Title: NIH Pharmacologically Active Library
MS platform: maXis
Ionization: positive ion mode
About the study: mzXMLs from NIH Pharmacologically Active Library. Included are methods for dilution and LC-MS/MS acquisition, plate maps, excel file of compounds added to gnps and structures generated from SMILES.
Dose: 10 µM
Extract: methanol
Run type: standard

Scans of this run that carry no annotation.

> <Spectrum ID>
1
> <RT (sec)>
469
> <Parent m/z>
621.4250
#m/z,Abundance
216.9220,0.19
236.9058,0.17
265.9603,0.17
308.0287,0.26
311.2894,0.17
328.1641,0.20
331.2106,0.18
385.1742,0.26
389.2434,0.35
410.1439,0.27
459.1631,0.20
467.2763,0.17
469.3135,0.18
506.8538,0.20
565.4431,0.24
581.8417,0.20
597.2818,0.27
618.3118,0.19
619.3119,0.20
619.3898,0.26
619.4459,0.19
621.4210,1.00

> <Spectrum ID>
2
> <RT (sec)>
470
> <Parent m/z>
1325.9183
#m/z,Abundance
129.9840,0.14
226.9463,0.16
383.1339,0.14
439.2087,0.20
495.1774,0.14
495.2601,1.00
496.2713,0.30
496.3207,0.11
497.2759,0.11
551.3242,0.85
551.3873,0.18
552.3319,0.54
553.3431,0.21
554.7606,0.13
604.1307,0.12
607.3908,0.87
608.3914,0.46
609.3976,0.15
663.4463,0.69
664.4513,0.61
665.4537,0.23
1037.6107,0.12

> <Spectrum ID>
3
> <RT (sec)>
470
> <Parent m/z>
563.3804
#m/z,Abundance
139.1464,0.20
198.0902,0.19
206.0257,0.19
244.0974,0.19
315.7863,0.17
328.0920,0.23
329.0878,0.16
353.9892,0.21
358.0036,0.18
367.0187,0.21
369.2068,0.20
392.0403,0.20
405.6899,0.19
408.0264,0.16
416.4398,0.15
429.3281,0.27
433.2009,0.25
471.3552,0.21
474.3372,0.17
495.2849,0.16
561.3846,0.21
563.3730,1.00

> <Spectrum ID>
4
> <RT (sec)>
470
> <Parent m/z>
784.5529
#m/z,Abundance
107.0722,0.06
122.0964,1.00
123.0951,0.12
124.0874,0.25
383.1393,0.04
439.2059,0.08
495.2648,0.10
496.2697,0.03
551.3243,0.06

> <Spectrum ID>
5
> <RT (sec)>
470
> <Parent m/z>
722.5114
#m/z,Abundance
439.2008,0.07
495.2613,0.13
496.2732,0.03
551.3252,0.06
607.3892,0.07
608.3903,0.03
685.4340,1.00
686.4379,0.16

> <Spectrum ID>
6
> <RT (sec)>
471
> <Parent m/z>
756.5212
#m/z,Abundance
93.0565,0.22
94.0645,0.64
95.0670,0.16
117.0934,0.17
157.0397,0.18
158.9611,0.18
189.1672,0.19
347.9447,0.16
503.3062,0.18
535.3010,0.16
645.2190,0.19
649.4220,0.27
679.9567,0.16
680.0294,0.17
685.4238,1.00
686.4307,0.84
687.3978,0.27
687.4489,0.21
692.9149,0.17
699.9848,0.16
721.3831,0.16
753.4675,0.16

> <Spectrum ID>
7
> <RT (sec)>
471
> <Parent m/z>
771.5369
#m/z,Abundance
48.9644,0.13
108.0807,1.00
109.0762,0.19
110.0668,0.11
114.0869,0.10
157.1196,0.10
173.1173,0.10
178.9972,0.10
225.9577,0.11
360.8672,0.13
368.2166,0.11
439.1887,0.10
439.2159,0.16
440.2068,0.10
495.2704,0.24
496.2722,0.19
551.3298,0.12
553.3406,0.19
607.3868,0.15
685.4375,0.34
686.4427,0.13
769.6824,0.17

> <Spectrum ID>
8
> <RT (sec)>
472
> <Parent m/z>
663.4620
#m/z,Abundance
251.0456,0.07
307.1074,0.06
327.0771,0.33
328.0797,0.07
363.1732,0.03
383.1409,0.64
384.1431,0.15
439.2027,0.84
440.2057,0.18
441.2062,0.04
495.2649,1.00
496.2675,0.27
497.2708,0.04
551.3272,0.33
552.3281,0.14
607.3882,0.09
608.3927,0.04

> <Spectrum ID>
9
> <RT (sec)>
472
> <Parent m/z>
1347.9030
#m/z,Abundance
685.4343,1.00
686.4368,0.47
687.4395,0.11

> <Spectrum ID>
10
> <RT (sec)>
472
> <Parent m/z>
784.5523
#m/z,Abundance
50.0103,0.03
106.0664,0.06
107.0713,0.10
108.0752,0.03
122.0334,0.03
122.0964,1.00
123.0943,0.14
124.0866,0.14
452.8089,0.03
468.0421,0.03
495.2624,0.21
551.3259,0.03
552.3290,0.04
607.3920,0.07
663.4420,0.05
664.4536,0.03
685.4390,0.04
686.4404,0.04
780.5503,0.03

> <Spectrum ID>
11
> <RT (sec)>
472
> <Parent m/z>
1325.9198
#m/z,Abundance
219.7570,0.05
320.8677,0.05
388.7956,0.05
439.1979,0.12
440.2086,0.10
450.0264,0.05
466.8846,0.05
495.2623,0.48
496.2698,0.41
497.2690,0.09
549.1025,0.05
551.3255,0.78
552.3281,0.38
552.4117,0.06
573.9134,0.05
607.3898,0.64
608.3884,0.32
609.3991,0.11
663.4531,1.00
664.4562,0.38
665.4539,0.18
666.4449,0.07

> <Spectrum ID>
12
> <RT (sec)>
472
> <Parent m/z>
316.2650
#m/z,Abundance
66.9353,0.19
98.0228,0.19
120.0997,0.24
135.0217,0.17
156.0188,0.24
174.0929,0.21
174.1297,0.22
185.1207,0.20
187.1197,0.24
225.1089,0.19
228.1411,0.24
230.1541,0.19
231.1512,0.18
249.2771,0.25
286.2071,0.56
287.2000,0.17
299.1509,0.19
300.2329,1.00
301.2320,0.38
301.7280,0.20
308.7590,0.19
316.2630,0.93

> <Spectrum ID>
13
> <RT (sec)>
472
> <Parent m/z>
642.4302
#m/z,Abundance
175.1555,0.47
184.8933,0.51
270.8217,0.48
275.1035,0.41
279.1054,0.47
284.2663,0.40
329.0804,0.46
375.1735,0.42
437.1908,0.36
463.1891,0.49
501.3169,0.38
524.3793,0.37
531.2657,0.39
535.3150,0.62
590.8779,0.49
603.3918,0.39
613.3179,0.54
637.8138,0.41
639.3866,0.71
639.4266,0.39
640.4037,1.00
640.9089,0.48

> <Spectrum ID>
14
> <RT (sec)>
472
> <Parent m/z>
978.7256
#m/z,Abundance
78.0999,0.05
155.1078,0.05
213.9771,0.06
260.8982,0.06
268.9841,0.05
313.2260,0.10
316.1895,0.05
316.2633,1.00
317.1899,0.05
317.2655,0.14
318.2477,0.05
319.1505,0.06
319.2278,0.07
320.2227,0.05
495.1549,0.05
641.4330,0.05
664.4711,0.05
685.4329,0.07
685.4394,0.11
692.9099,0.05
975.7224,0.11
976.7387,0.09

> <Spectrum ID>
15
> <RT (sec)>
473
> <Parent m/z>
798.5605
#m/z,Abundance
73.0397,0.10
133.0806,0.10
134.0979,0.15
136.0204,0.15
136.0792,0.10
136.1107,1.00
137.1058,0.44
138.1089,0.09
171.1459,0.08
283.2471,0.11
332.2182,0.09
363.1509,0.10
375.0155,0.09
382.3160,0.09
429.2288,0.09
495.2797,0.15
512.6683,0.09
607.3982,0.15
685.4286,0.18
686.4398,0.18
796.5430,0.23
796.8212,0.10

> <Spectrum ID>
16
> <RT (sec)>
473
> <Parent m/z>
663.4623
#m/z,Abundance
147.1170,0.04
251.0455,0.08
307.1077,0.07
327.0777,0.33
328.0810,0.08
383.1396,0.72
384.1421,0.18
439.2038,0.92
440.2055,0.24
441.2077,0.04
495.2645,1.00
496.2675,0.30
497.2713,0.05
551.3273,0.41
552.3317,0.17
607.3874,0.09
608.3924,0.06

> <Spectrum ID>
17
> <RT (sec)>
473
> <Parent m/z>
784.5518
#m/z,Abundance
107.0724,0.06
122.0964,1.00
123.0939,0.09
124.0867,0.21
439.1985,0.11
495.2668,0.13
496.2640,0.05
551.3240,0.12
552.3310,0.10
607.3839,0.09
608.3833,0.03
663.4548,0.04
664.4468,0.03

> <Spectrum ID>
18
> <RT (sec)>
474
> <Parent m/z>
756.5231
#m/z,Abundance
60.0455,0.13
94.0642,1.00
95.0703,0.14
159.1368,0.15
199.0941,0.15
217.0977,0.14
283.2671,0.15
422.2350,0.14
424.7581,0.17
428.3013,0.13
441.2116,0.21
466.2910,0.13
551.6797,0.12
607.3712,0.17
647.4120,0.14
685.4290,0.45
686.4365,0.38
687.4330,0.21
688.4411,0.14
721.3936,0.13
740.8155,0.13
752.5029,0.14

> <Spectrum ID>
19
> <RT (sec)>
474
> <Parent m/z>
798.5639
#m/z,Abundance
109.1000,0.09
133.0791,0.09
134.0969,0.12
135.0919,0.08
136.0180,0.12
136.1117,1.00
137.1093,0.47
327.0758,0.08
439.2010,0.12
445.2495,0.09
495.2705,0.10
495.4116,0.08
496.2746,0.10
497.2813,0.14
497.4071,0.08
641.4377,0.08
663.4280,0.12
685.4358,0.16
686.4277,0.11
795.5339,0.12
796.5266,0.12
796.8882,0.09

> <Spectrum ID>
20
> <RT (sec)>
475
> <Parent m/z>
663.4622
#m/z,Abundance
251.0453,0.07
307.1070,0.04
327.0777,0.22
328.0785,0.05
383.1404,0.44
384.1423,0.10
439.2017,0.58
440.2056,0.15
441.2085,0.03
495.2650,1.00
496.2684,0.31
497.2712,0.06
551.3268,0.45
552.3306,0.17
553.3362,0.03
607.3876,0.13
608.3923,0.08

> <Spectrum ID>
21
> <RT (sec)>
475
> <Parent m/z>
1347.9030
#m/z,Abundance
685.4343,1.00
686.4379,0.36
687.4401,0.11

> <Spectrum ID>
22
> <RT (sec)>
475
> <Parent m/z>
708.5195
#m/z,Abundance
175.0659,0.09
383.1394,0.33
439.2020,0.85
440.2021,0.39
475.2954,0.11
495.2627,1.00
496.2722,0.31
497.2776,0.09
551.3260,0.54
552.3302,0.27
553.3400,0.26
607.3861,0.32
608.3851,0.20
609.3904,0.18
663.4450,0.25
664.3097,0.09
664.4589,0.14
665.4369,0.13
667.4501,0.09
670.4786,0.16
688.4653,0.11
705.5147,0.13

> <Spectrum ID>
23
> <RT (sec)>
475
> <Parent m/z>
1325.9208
#m/z,Abundance
328.0882,0.04
329.3368,0.05
439.2008,0.21
440.2166,0.15
495.2628,0.82
496.2673,0.29
497.2658,0.11
498.2674,0.05
551.3259,0.68
552.3305,0.37
553.3350,0.10
566.2245,0.05
607.3907,0.76
608.3903,0.50
609.3891,0.10
610.3946,0.04
629.9915,0.05
663.4536,1.00
664.4470,0.37
665.4526,0.15
665.5046,0.04
1324.4170,0.05

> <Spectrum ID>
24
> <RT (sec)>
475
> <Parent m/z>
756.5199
#m/z,Abundance
93.0623,0.14
94.0659,0.66
97.0831,0.16
147.1177,0.19
305.0804,0.14
380.2368,0.14
440.2057,0.15
455.3112,0.20
483.3654,0.14
533.3137,0.16
549.7416,0.14
618.3163,0.15
641.9523,0.15
648.4234,0.16
662.4461,0.16
685.4330,1.00
686.4351,0.70
687.4395,0.57
691.4124,0.17
692.4228,0.17
705.4617,0.15
713.4136,0.16

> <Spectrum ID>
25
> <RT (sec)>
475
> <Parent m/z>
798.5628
#m/z,Abundance
109.0793,0.08
119.9906,0.10
133.0773,0.08
134.0406,0.08
134.0970,0.21
135.0904,0.12
136.1112,1.00
137.1078,0.35
138.0957,0.08
138.1108,0.09
139.0900,0.08
383.1360,0.07
439.2073,0.13
495.2729,0.12
527.3414,0.08
551.3345,0.10
552.3334,0.12
619.8961,0.09
660.9613,0.07
685.4338,0.15
795.5416,0.20
796.4144,0.08

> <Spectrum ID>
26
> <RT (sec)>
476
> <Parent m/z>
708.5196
#m/z,Abundance
327.0730,0.31
363.1921,0.21
383.1424,0.31
400.9088,0.23
431.7390,0.20
439.2052,0.52
440.2002,0.33
473.2965,0.23
495.2654,1.00
496.2652,0.31
551.3247,0.42
552.3309,0.68
607.3920,0.74
608.3945,0.37
609.3812,0.21
647.4143,0.31
663.4478,0.47
664.4471,0.26
669.4490,0.48
683.0996,0.21
687.4645,0.39
706.5184,0.24

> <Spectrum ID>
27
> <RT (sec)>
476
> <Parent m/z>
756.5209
#m/z,Abundance
94.0650,0.51
139.1109,0.13
269.1437,0.11
416.2400,0.13
480.2062,0.11
495.2606,0.17
592.3730,0.12
607.3938,0.12
609.7537,0.13
647.4050,0.18
648.4153,0.15
670.4710,0.11
685.4268,1.00
686.4338,0.31
686.4992,0.13
687.4417,0.19
688.4489,0.12
690.9196,0.10
704.4414,0.11
722.4626,0.12
739.2501,0.11
753.4725,0.15

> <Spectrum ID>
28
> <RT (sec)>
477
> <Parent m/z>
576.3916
#m/z,Abundance
105.0735,0.44
137.1320,0.38
184.8936,0.42
222.1175,0.38
241.0251,0.45
249.1919,0.28
276.8717,0.29
287.1423,0.38
313.1985,0.28
315.1600,0.27
319.1156,0.33
382.7866,0.30
386.1780,0.30
411.1958,0.34
415.2620,0.38
459.2432,0.33
503.3102,0.35
558.3939,0.30
573.2691,0.29
573.4088,1.00
574.3705,0.33
574.4113,0.40

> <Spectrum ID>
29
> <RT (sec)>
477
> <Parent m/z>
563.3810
#m/z,Abundance
60.0516,0.13
119.0896,0.16
140.9527,0.15
226.1190,0.10
252.8783,0.13
284.2525,0.17
284.8199,0.15
308.1085,0.14
351.2937,0.16
389.3173,0.17
395.1076,0.13
409.1320,0.13
416.2035,0.17
438.2062,0.12
464.5559,0.28
497.3712,0.14
554.3284,0.16
560.4211,0.28
561.3651,0.32
561.3844,0.12
561.4005,0.25
563.3787,1.00

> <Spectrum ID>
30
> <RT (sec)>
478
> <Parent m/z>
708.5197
#m/z,Abundance
271.1652,0.17
316.9502,0.16
337.2901,0.16
383.1410,0.29
439.2017,0.68
440.1970,0.22
441.3405,0.16
495.2647,1.00
496.2669,0.50
497.2673,0.22
551.3299,0.82
552.3243,0.33
591.3413,0.16
592.2128,0.18
607.3901,0.50
608.3926,0.25
664.4422,0.26
669.4487,0.19
687.4656,0.17
688.4616,0.22
691.4091,0.19
708.5297,0.22

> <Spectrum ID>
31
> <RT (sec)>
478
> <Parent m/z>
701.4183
#m/z,Abundance
175.1288,0.29
177.0780,0.27
184.9801,0.29
194.8897,0.28
220.8703,0.26
224.7980,0.24
243.9320,0.27
255.2321,0.28
268.0084,0.30
283.0222,0.25
344.7882,0.28
483.2201,0.27
492.0807,0.34
527.3724,0.28
589.3103,0.33
590.2915,0.26
637.4005,0.28
640.4240,0.32
646.9228,0.29
647.3987,0.38
688.2222,0.25
701.4251,1.00

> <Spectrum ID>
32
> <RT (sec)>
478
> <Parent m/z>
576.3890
#m/z,Abundance
44.9353,0.56
184.8881,0.44
188.1035,0.52
199.0264,0.41
232.9942,0.41
242.9538,0.38
283.2231,0.43
291.1560,0.55
312.7758,0.33
407.3061,0.44
441.1148,0.33
452.2577,0.57
488.3658,0.33
494.3792,0.61
500.3805,0.43
512.3339,0.55
523.3078,0.37
557.3452,0.44
573.3708,0.84
574.3176,0.48
574.4016,0.71
576.3807,1.00

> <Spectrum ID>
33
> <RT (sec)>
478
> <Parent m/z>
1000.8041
#m/z,Abundance
186.1242,0.11
256.2643,0.15
292.1622,0.10
337.1017,0.11
337.2341,0.11
338.1530,0.18
338.3363,1.00
339.3460,0.25
341.2628,0.14
344.2119,0.10
439.2008,0.10
495.2620,0.41
496.2670,0.21
497.3027,0.12
551.3203,0.40
552.3242,0.13
576.3657,0.10
607.3800,0.45
608.3922,0.41
663.4465,0.37
664.4418,0.21
685.4402,0.13

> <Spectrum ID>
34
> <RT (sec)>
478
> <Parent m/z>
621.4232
#m/z,Abundance
55.9341,0.24
95.0832,0.24
227.0447,0.24
228.0625,0.22
252.8655,0.23
279.2578,0.20
331.1301,0.19
332.0579,0.18
370.9786,0.27
445.1663,0.20
548.3321,0.18
551.3330,0.22
560.2340,0.21
580.3289,0.21
618.3824,0.21
619.1617,0.22
619.3500,0.26
619.3668,0.23
619.4019,0.42
619.4359,0.21
619.4936,0.24
621.4155,1.00

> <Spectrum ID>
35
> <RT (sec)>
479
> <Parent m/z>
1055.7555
#m/z,Abundance
393.2959,0.67
394.2983,0.14
395.3013,0.04
685.4346,1.00
686.4371,0.54
687.4426,0.13
688.4491,0.03

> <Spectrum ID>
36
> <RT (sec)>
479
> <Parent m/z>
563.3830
#m/z,Abundance
71.0967,0.23
94.0653,0.24
143.9197,0.20
158.9537,0.29
212.1237,0.21
249.0636,0.21
282.1462,0.24
323.3146,0.27
367.1177,0.24
447.2527,0.21
459.3080,0.26
495.2926,0.20
496.2984,0.24
502.1909,0.22
520.3576,0.29
532.3720,0.26
535.1448,0.27
561.3502,0.38
561.3689,0.31
561.3857,0.42
561.5457,0.25
563.3749,1.00

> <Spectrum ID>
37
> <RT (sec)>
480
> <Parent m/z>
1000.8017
#m/z,Abundance
184.8858,0.14
240.7537,0.15
256.2544,0.15
336.1565,0.18
338.3376,0.46
341.2608,0.31
342.2701,0.18
400.2521,0.16
439.1957,0.26
456.8543,0.14
495.2634,1.00
551.3292,0.47
551.4230,0.18
552.3295,0.17
553.3316,0.18
607.3833,0.48
607.4617,0.19
608.3901,0.28
663.4490,0.40
664.4553,0.15
686.4453,0.15
998.7061,0.21

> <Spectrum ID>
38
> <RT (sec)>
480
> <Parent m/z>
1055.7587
#m/z,Abundance
393.2968,0.55
394.2991,0.16
395.2976,0.03
685.4343,1.00
686.4379,0.48
687.4426,0.13

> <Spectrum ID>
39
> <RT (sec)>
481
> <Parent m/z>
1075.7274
#m/z,Abundance
301.1404,0.05
413.2651,0.31
414.2682,0.10
685.4355,1.00
686.4388,0.40
687.4411,0.14

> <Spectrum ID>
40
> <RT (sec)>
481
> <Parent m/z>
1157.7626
#m/z,Abundance
225.2495,0.07
353.7871,0.06
360.8904,0.06
361.2043,0.06
362.9364,0.07
436.2513,0.07
437.2537,0.07
438.2906,0.07
475.3392,0.08
495.2974,1.00
495.3817,0.06
496.2979,0.23
496.4075,0.06
497.3100,0.11
499.4964,0.06
535.3017,0.06
616.6255,0.06
661.1155,0.06
685.4366,0.78
686.4401,0.29
687.4392,0.10
923.6747,0.07

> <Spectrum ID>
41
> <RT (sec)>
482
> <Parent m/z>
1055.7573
#m/z,Abundance
149.0232,0.08
215.1549,0.05
243.9480,0.05
307.9446,0.04
322.0381,0.05
343.0172,0.04
347.7703,0.04
393.2970,0.49
394.3025,0.17
397.3219,0.06
397.3297,0.06
551.3200,0.05
685.4366,1.00
685.6491,0.06
686.3264,0.04
686.4331,0.43
686.5236,0.05
687.4396,0.11
687.5104,0.06
688.4661,0.12
704.4470,0.04
728.4651,0.05

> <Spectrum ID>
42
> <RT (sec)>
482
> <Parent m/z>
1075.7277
#m/z,Abundance
301.1341,0.03
345.2066,0.03
388.8466,0.03
407.8493,0.04
411.3169,0.07
411.8787,0.03
412.1857,0.03
412.3148,0.03
413.2675,0.47
413.3249,0.07
414.2674,0.11
415.2693,0.06
415.3005,0.04
468.6796,0.03
551.3153,0.04
607.3911,0.03
685.4321,1.00
685.5475,0.04
686.4346,0.36
686.5901,0.03
687.4335,0.09

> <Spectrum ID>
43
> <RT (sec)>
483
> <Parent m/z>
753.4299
#m/z,Abundance
49.0661,0.20
94.0644,0.48
175.1344,0.17
258.9375,0.18
424.2830,0.22
470.3097,0.17
496.2759,0.19
607.3939,0.18
647.4211,0.19
667.2545,0.18
685.4328,1.00
686.4343,0.54
687.4443,0.22
695.3613,0.28
709.3771,0.40
710.3853,0.33
711.3602,0.37
711.3967,0.43
712.3634,0.35
719.4056,0.18
721.3670,0.20
751.2532,0.18

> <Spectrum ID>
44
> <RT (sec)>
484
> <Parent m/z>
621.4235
#m/z,Abundance
179.0650,0.18
184.8884,0.20
189.1590,0.19
199.1250,0.18
231.0301,0.20
242.1390,0.24
242.8674,0.16
242.9573,0.15
253.0558,0.20
277.2198,0.15
337.8977,0.16
340.3488,0.17
356.1115,0.15
367.2624,0.15
372.1609,0.18
397.2393,0.21
411.1196,0.15
562.2719,0.29
601.6719,0.20
619.3956,0.45
619.4437,0.16
621.4190,1.00

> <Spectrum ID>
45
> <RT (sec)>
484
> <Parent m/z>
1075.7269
#m/z,Abundance
185.9019,0.19
230.2442,0.17
301.1473,0.16
322.9960,0.16
383.2310,0.17
411.2807,0.23
411.3144,0.37
411.3698,0.19
412.3170,0.28
413.2641,0.75
413.3077,0.24
416.0293,0.18
416.1572,0.18
417.3823,0.21
419.3241,0.17
465.2860,0.18
562.2955,0.31
685.4315,1.00
686.4375,0.57
687.4465,0.32
688.4190,0.24
701.4073,0.20

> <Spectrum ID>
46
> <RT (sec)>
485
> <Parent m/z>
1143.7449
#m/z,Abundance
481.2812,0.28
482.2967,0.06
685.4355,1.00
686.4366,0.38
687.4371,0.10

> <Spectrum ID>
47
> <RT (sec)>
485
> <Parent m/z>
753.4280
#m/z,Abundance
94.0629,0.32
95.0647,0.24
100.0173,0.17
155.0708,0.18
158.9563,0.18
226.9509,0.24
474.3286,0.15
481.2831,0.24
495.2609,0.16
519.8774,0.17
586.8456,0.15
611.9194,0.16
633.3987,0.16
670.8591,0.16
685.4274,1.00
686.4356,0.37
687.4099,0.19
695.3469,0.24
709.3860,0.54
710.3824,0.32
711.3831,0.51
751.4849,0.30

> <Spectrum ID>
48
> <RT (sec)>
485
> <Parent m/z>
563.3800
#m/z,Abundance
101.0650,0.12
108.0795,0.31
108.0933,0.18
109.0711,0.34
109.0856,0.14
123.1110,0.15
169.1315,0.13
225.9071,0.12
226.9523,0.13
235.0470,0.12
282.9995,0.12
371.9156,0.14
377.9779,0.12
396.4626,0.12
407.1385,0.15
428.3266,0.13
477.2939,0.12
481.2778,0.12
523.2046,0.12
549.5228,0.13
561.4100,0.33
563.3760,1.00

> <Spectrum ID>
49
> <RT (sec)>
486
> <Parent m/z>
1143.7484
#m/z,Abundance
122.9166,0.07
203.0708,0.08
223.0739,0.10
226.9581,0.15
308.7590,0.08
440.5013,0.11
480.3377,0.08
481.2901,0.24
482.2910,0.07
482.3464,0.08
484.3154,0.08
487.4039,0.07
552.3468,0.08
670.3945,0.11
685.2662,0.08
685.3287,0.09
685.4272,1.00
685.5287,0.08
686.4410,0.44
687.4459,0.24
881.5914,0.08
1141.8209,0.16

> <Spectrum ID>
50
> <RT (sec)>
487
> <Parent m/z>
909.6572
#m/z,Abundance
166.1241,0.26
171.1198,0.26
175.1370,0.26
175.9545,0.45
184.8857,0.26
202.1218,0.30
203.9112,0.26
226.9503,0.27
226.9731,0.34
243.1218,0.26
244.1560,0.29
247.1886,0.32
248.1913,0.29
250.1703,0.30
275.1790,0.34
503.2929,0.27
525.3323,0.28
685.4344,0.49
686.4285,0.46
851.1584,0.27
906.0891,0.38
909.6465,1.00

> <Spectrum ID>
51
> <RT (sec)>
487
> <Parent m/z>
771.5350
#m/z,Abundance
108.0809,1.00
177.1287,0.22
186.1164,0.20
206.0712,0.22
271.1526,0.17
285.1941,0.16
312.2732,0.22
314.2459,0.19
374.2180,0.19
436.2882,0.21
438.2818,0.16
439.1859,0.27
444.2989,0.16
444.8150,0.18
488.3051,0.16
570.7422,0.19
606.2161,0.16
607.3890,0.31
685.4211,0.40
685.4597,0.22
686.4419,0.22
771.5389,0.18

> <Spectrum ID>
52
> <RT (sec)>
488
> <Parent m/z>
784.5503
#m/z,Abundance
70.0084,0.05
106.0676,0.10
118.0906,0.06
120.0823,0.05
120.1041,0.05
122.0966,1.00
123.0934,0.23
124.0855,0.31
125.0941,0.06
219.1025,0.05
314.8850,0.05
375.1119,0.06
383.1299,0.09
439.2005,0.18
440.2008,0.06
495.2700,0.20
496.2701,0.07
551.3306,0.20
607.3806,0.14
608.3955,0.06
686.4236,0.06
778.6944,0.06

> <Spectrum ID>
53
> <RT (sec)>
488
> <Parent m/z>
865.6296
#m/z,Abundance
103.0575,0.10
117.0891,0.12
173.1122,0.11
175.9572,0.13
199.1187,0.17
200.1229,0.20
201.1190,0.09
203.1333,0.14
205.0896,0.09
208.1394,0.11
252.8756,0.12
285.0119,0.10
336.8341,0.11
343.1537,0.11
409.3260,0.11
420.8868,0.09
430.9419,0.11
552.3114,0.11
730.0051,0.11
764.8052,0.10
863.8527,0.10
865.6216,1.00

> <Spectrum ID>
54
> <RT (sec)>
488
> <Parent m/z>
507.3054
#m/z,Abundance
96.0505,0.20
125.0575,0.19
151.0937,0.22
171.0642,0.19
174.1350,0.21
191.1874,0.19
247.1324,0.21
263.1212,0.21
265.0636,0.39
278.1819,0.21
278.8362,0.19
323.0427,0.23
329.3875,0.21
351.3129,0.21
375.2430,0.45
379.6783,0.20
395.1992,0.20
397.2951,0.23
415.7820,0.20
433.1801,0.20
505.0584,0.25
505.3305,1.00

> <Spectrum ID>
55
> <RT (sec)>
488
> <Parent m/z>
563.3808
#m/z,Abundance
171.1017,0.13
173.0782,0.21
219.1673,0.11
284.8204,0.14
293.8765,0.14
310.1982,0.12
328.3660,0.17
341.1215,0.12
470.8669,0.11
473.8170,0.11
474.2850,0.13
518.4123,0.16
521.3040,0.12
522.3032,0.13
532.8452,0.17
534.4682,0.13
540.3787,0.11
560.3695,0.18
561.3486,0.19
561.3944,0.18
561.4985,0.11
563.3752,1.00

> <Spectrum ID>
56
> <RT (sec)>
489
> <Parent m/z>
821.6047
#m/z,Abundance
103.0496,0.06
137.1021,0.06
157.0775,0.07
158.1019,0.08
158.8260,0.06
158.9665,0.07
159.0970,0.07
160.1179,0.06
161.1040,0.12
163.1365,0.06
173.1151,0.06
229.0744,0.07
330.2880,0.06
375.2474,0.09
487.2950,0.06
571.0571,0.06
633.5045,0.06
653.4467,0.07
685.4265,0.13
698.5442,0.06
746.0377,0.07
821.5967,1.00

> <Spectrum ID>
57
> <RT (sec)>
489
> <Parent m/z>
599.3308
#m/z,Abundance
95.0836,0.17
105.0677,0.21
109.0732,0.18
173.0810,0.18
184.8833,0.14
185.1134,0.15
228.2016,0.15
236.1439,0.14
265.1206,0.20
275.2125,0.15
298.1849,0.14
340.3542,0.15
370.9417,0.16
397.2996,0.17
427.1868,0.15
444.4250,0.16
450.7453,0.18
459.4579,0.21
528.9708,0.16
540.2546,0.18
597.5939,0.15
599.3275,1.00

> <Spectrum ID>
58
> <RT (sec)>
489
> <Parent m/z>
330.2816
#m/z,Abundance
94.0655,0.08
129.9842,0.08
148.1080,0.09
174.0880,0.07
185.0674,0.07
194.2186,0.11
203.1223,0.07
227.9431,0.07
228.0363,0.09
240.2652,0.08
244.1630,0.08
259.2007,0.08
269.1870,0.08
298.2216,0.10
300.1897,0.08
300.2311,0.23
301.2447,0.12
314.2502,0.62
315.2559,0.18
315.3023,0.07
316.2501,0.13
330.2783,1.00

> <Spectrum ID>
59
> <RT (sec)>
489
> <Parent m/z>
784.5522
#m/z,Abundance
85.9665,0.06
107.0848,0.07
122.0970,1.00
123.0932,0.28
123.1222,0.06
124.0876,0.41
125.0889,0.06
170.0595,0.06
175.1216,0.07
242.8896,0.07
383.1321,0.09
439.2080,0.14
449.9512,0.06
485.4778,0.07
495.2606,0.16
531.6979,0.08
551.3377,0.07
552.3228,0.09
607.3808,0.14
608.3779,0.10
664.4568,0.09
671.9380,0.07

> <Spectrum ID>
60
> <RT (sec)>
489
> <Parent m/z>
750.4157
#m/z,Abundance
158.9586,0.17
185.0674,0.12
191.1189,0.14
208.1512,0.13
331.1406,0.11
409.2420,0.12
515.0515,0.11
601.3158,0.13
653.3195,0.15
671.4202,0.13
685.4361,0.18
687.2697,0.12
693.3453,0.41
695.3383,0.18
698.9861,0.12
709.3809,1.00
710.3782,0.50
711.3802,0.67
712.3780,0.17
712.4305,0.17
713.3928,0.18
748.4807,0.11

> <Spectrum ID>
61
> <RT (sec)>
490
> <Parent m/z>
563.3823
#m/z,Abundance
97.1029,0.17
163.1493,0.16
187.1146,0.16
239.0862,0.21
263.1410,0.26
268.9225,0.23
273.1659,0.18
281.3014,0.20
282.2838,0.25
310.2898,0.17
332.2550,0.22
345.0593,0.15
393.2989,0.16
404.3446,0.21
438.7703,0.21
476.2947,0.16
493.2400,0.16
499.2433,0.19
506.5005,0.18
560.3929,0.21
561.3939,0.36
563.3786,1.00

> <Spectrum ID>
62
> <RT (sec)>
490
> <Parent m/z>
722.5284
#m/z,Abundance
184.8860,0.04
185.8887,0.05
244.0822,0.04
312.8650,0.04
383.1364,0.05
439.2025,0.12
490.2211,0.04
495.2610,0.18
496.2680,0.14
551.3254,0.13
552.3304,0.04
596.4121,0.04
607.3836,0.09
608.3981,0.07
663.4600,0.09
685.4365,1.00
686.4408,0.30
686.8118,0.04
695.8115,0.05
719.4887,0.06
720.7664,0.04
722.5378,0.05

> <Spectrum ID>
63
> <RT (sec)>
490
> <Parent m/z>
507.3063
#m/z,Abundance
90.9795,0.23
128.9492,0.22
142.0802,0.24
173.1308,0.21
200.1491,0.24
219.1824,0.19
266.9515,0.21
273.1198,0.23
299.1205,0.23
312.1753,0.27
318.1999,0.20
319.1592,0.26
328.1934,0.20
406.7816,0.24
434.2377,0.22
437.2083,0.21
462.1625,0.23
462.7488,0.21
463.2970,0.21
466.3136,0.20
467.2898,0.21
505.3318,1.00
